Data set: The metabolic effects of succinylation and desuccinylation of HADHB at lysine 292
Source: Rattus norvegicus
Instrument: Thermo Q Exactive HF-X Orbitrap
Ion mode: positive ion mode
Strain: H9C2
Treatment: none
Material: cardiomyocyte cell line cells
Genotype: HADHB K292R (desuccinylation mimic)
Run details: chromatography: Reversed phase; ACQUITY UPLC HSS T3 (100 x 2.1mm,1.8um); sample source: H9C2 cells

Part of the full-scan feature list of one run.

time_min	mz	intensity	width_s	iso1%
1.11	217.180	1.0e6	9	-
1.11	105.070	1.0e6	8	-
1.11	374.959	8.5e5	5	-
1.11	239.091	8.4e5	8	-
1.12	145.050	8.2e6	75	-
1.12	445.120	7.0e6	12	34
1.12	109.102	5.5e6	11	-
1.12	172.040	4.6e6	4	-
1.12	99.081	4.1e6	11	-
1.12	129.091	3.3e6	11	-
1.12	111.081	3.0e6	11	-
1.12	89.060	2.4e6	10	-
1.12	122.097	2.0e6	11	-
1.13	115.076	6.2e6	16	-
1.13	241.024	4.7e6	7	-
1.13	366.722	4.2e6	2	-
1.13	176.788	3.3e6	2	-
1.13	426.991	2.8e6	11	-
1.14	203.223	7.9e6	11	-
1.14	686.095	6.4e6	4	-
1.14	113.035	6.3e6	29	-
1.14	370.052	5.8e6	4	-
1.14	201.052	5.1e6	2	-
1.14	152.032	5.0e6	3	-
1.14	168.066	4.8e6	3	-
1.14	223.034	4.3e6	3	-
1.14	215.016	3.9e6	4	-
1.14	90.046	3.7e6	4	-
1.14	137.132	3.4e6	26	-
1.14	112.051	2.6e6	5	-
1.14	267.059	2.4e6	4	-
1.16	191.048	7.4e6	4	-
1.16	179.048	7.1e6	4	-
1.16	137.060	5.7e6	5	-
1.16	77.021	4.3e6	4	-
1.16	109.065	3.7e6	10	-
1.16	131.705	3.0e6	7	-
1.16	198.087	2.4e6	6	-
1.17	118.065	8.0e6	4	-
1.17	113.040	6.0e6	5	-
1.17	181.460	5.5e6	3	-
1.17	166.066	4.6e6	4	-
1.17	244.817	3.5e6	6	-
1.18	87.094	4.3e6	6	-
1.18	294.227	3.1e6	7	-
1.19	193.068	3.6e6	4	-
1.19	212.043	2.4e6	13	-
1.20	262.907	9.2e6	5	-
1.20	92.135	8.5e6	6	-
1.20	161.128	8.5e6	4	-
1.20	132.117	8.1e6	8	-
1.20	172.957	4.3e6	36	-
1.20	164.930	3.9e6	21	-
1.20	276.145	2.8e6	11	-
1.20	180.172	2.7e6	6	-
1.22	154.084	9.0e6	4	-
1.22	140.143	8.3e6	7	-
1.22	183.109	2.7e6	4	-
1.22	173.128	2.0e6	5	-
1.23	82.946	1.5e6	6	-
1.24	294.155	3.9e6	11	-
1.24	132.066	2.4e6	20	-
1.25	217.047	3.1e6	31	-
1.25	85.029	2.6e6	26	-
1.25	196.961	2.1e6	19	-
1.25	127.112	1.9e6	53	-
1.25	147.169	1.9e6	10	-
1.25	339.194	1.7e6	5	-
1.25	105.111	1.4e6	16	-
1.27	253.950	3.1e6	29	-
1.27	96.042	2.5e6	8	-
1.27	658.891	2.1e6	26	-
1.28	301.142	7.9e6	57	-
1.28	614.162	3.5e6	5	-
1.28	129.091	2.2e6	49	-
1.28	444.032	2.1e6	39	-
1.28	129.054	2.0e6	6	-
1.28	215.016	1.6e6	5	-
1.28	229.907	1.3e6	14	-
1.28	215.164	1.2e6	11	-
1.28	317.854	1.2e6	5	-
1.28	83.050	1.1e6	57	-
1.28	369.352	1.0e6	12	-
1.28	125.021	8.6e5	5	-
1.29	124.039	1.7e6	14	-
1.29	621.939	1.4e6	49	-
1.29	174.954	1.2e6	20	-
1.31	147.044	4.7e6	4	-
1.31	181.460	2.0e6	8	-
1.31	130.492	1.9e6	14	-
1.31	203.139	1.1e6	7	-
1.31	135.003	9.0e5	8	-
1.32	284.098	7.0e6	9	11
1.32	139.159	3.4e6	6	-
1.32	110.060	3.2e6	57	-
1.32	299.511	2.6e6	7	53
1.32	189.112	2.5e6	6	-
1.32	311.674	1.8e6	4	-
1.32	242.100	1.7e6	10	-
1.32	121.028	1.3e6	25	-
1.32	173.117	1.1e6	17	-
1.32	208.453	1.1e6	4	-
1.32	149.016	8.6e5	7	-
1.32	103.055	7.4e5	4	-
1.33	152.056	7.0e6	10	-
1.33	248.032	5.2e6	6	-
1.33	176.066	4.0e6	6	-
1.33	283.165	3.0e6	4	-
1.33	364.117	2.1e6	9	-
1.33	454.181	1.7e6	4	-
1.33	305.503	1.6e6	3	-
1.33	139.076	1.3e6	73	-
1.33	610.178	1.2e6	8	-
1.33	173.128	8.6e5	7	-
1.33	124.076	7.8e5	23	-
1.34	86.060	8.5e6	13	-
1.34	323.070	7.9e6	4	19
1.34	220.118	5.2e6	16	-
1.34	260.168	2.2e6	5	-
1.34	127.076	1.9e6	34	-
1.34	250.153	1.6e6	3	-
1.34	153.091	1.3e6	57	-
1.34	266.793	1.2e6	9	-
1.34	629.932	9.0e5	7	-
1.34	214.025	8.8e5	6	-
1.34	322.106	8.7e5	7	-
1.35	288.679	7.4e6	4	40
1.35	189.124	3.7e6	7	-
1.35	332.934	1.3e6	19	-
1.35	244.148	1.3e6	5	-
1.35	247.129	1.1e6	16	-
1.35	270.934	9.8e5	22	-
1.35	215.126	7.9e5	19	-
1.37	226.123	9.2e6	6	-
1.37	300.677	8.9e6	4	30
1.37	227.127	7.8e6	9	18
1.37	452.252	3.1e6	5	33
1.37	208.112	2.6e6	5	-
1.37	203.082	2.4e6	6	-
1.37	106.050	2.3e6	39	-
1.37	381.214	2.2e6	7	-
1.37	271.093	1.9e6	7	-
1.37	262.164	1.6e6	7	-
1.37	205.097	1.0e6	16	-
1.37	294.181	8.8e5	3	-
1.37	127.087	8.2e5	21	-
1.38	221.092	6.1e6	7	19
1.38	126.022	2.9e6	31	-
1.38	219.133	2.6e6	5	-
1.38	201.639	1.5e6	6	-
1.38	188.164	1.2e6	5	-
1.38	419.316	1.1e6	22	-
1.38	112.051	1.1e6	20	-
1.38	251.150	1.0e6	5	-
1.38	237.637	9.6e5	4	-
1.38	253.118	9.5e5	5	-
1.38	209.116	8.9e5	7	-
1.38	163.141	8.3e5	4	-
1.39	121.101	9.4e5	20	-
1.39	274.514	9.4e5	4	-
1.39	164.054	8.8e5	7	-
1.39	111.985	8.3e5	19	-
1.39	133.086	7.8e5	10	-
1.40	157.085	1.2e6	28	-
1.40	256.789	1.1e6	13	-
1.40	98.097	9.7e5	11	-
1.40	529.988	8.8e5	10	-
1.42	97.029	1.4e6	22	-
1.43	146.081	2.3e6	65	-
1.43	243.481	2.0e6	7	-
1.43	231.084	1.0e6	7	-
1.43	192.095	9.7e5	14	-
1.43	506.563	8.5e5	3	-
1.44	286.791	7.2e6	7	45
1.44	227.126	5.8e6	72	-
1.44	151.097	3.6e6	10	-
1.44	224.128	2.9e6	210	-
1.44	656.284	1.6e6	7	-
1.44	168.123	1.5e6	9	-
1.44	294.977	9.1e5	14	-
1.45	429.684	1.6e6	6	-
1.45	206.040	8.6e5	16	-
1.45	181.122	8.3e5	20	-
1.45	206.992	8.3e5	15	-
1.45	131.534	8.1e5	7	-
1.45	237.147	7.8e5	14	-
1.47	530.244	8.5e5	8	-
1.48	205.064	8.9e6	8	-
1.48	234.957	4.5e6	28	-
1.48	405.009	2.6e6	29	-
1.48	218.985	2.0e6	27	-
1.48	433.532	8.3e5	5	-
1.48	197.079	7.8e5	14	-
1.48	81.053	7.6e5	14	-
1.49	389.131	2.5e6	10	-
1.49	186.118	2.4e6	61	-
1.49	223.064	2.4e6	31	-
1.49	82.538	1.6e6	22	-
1.49	290.086	1.4e6	9	-
1.49	237.978	8.0e5	19	-
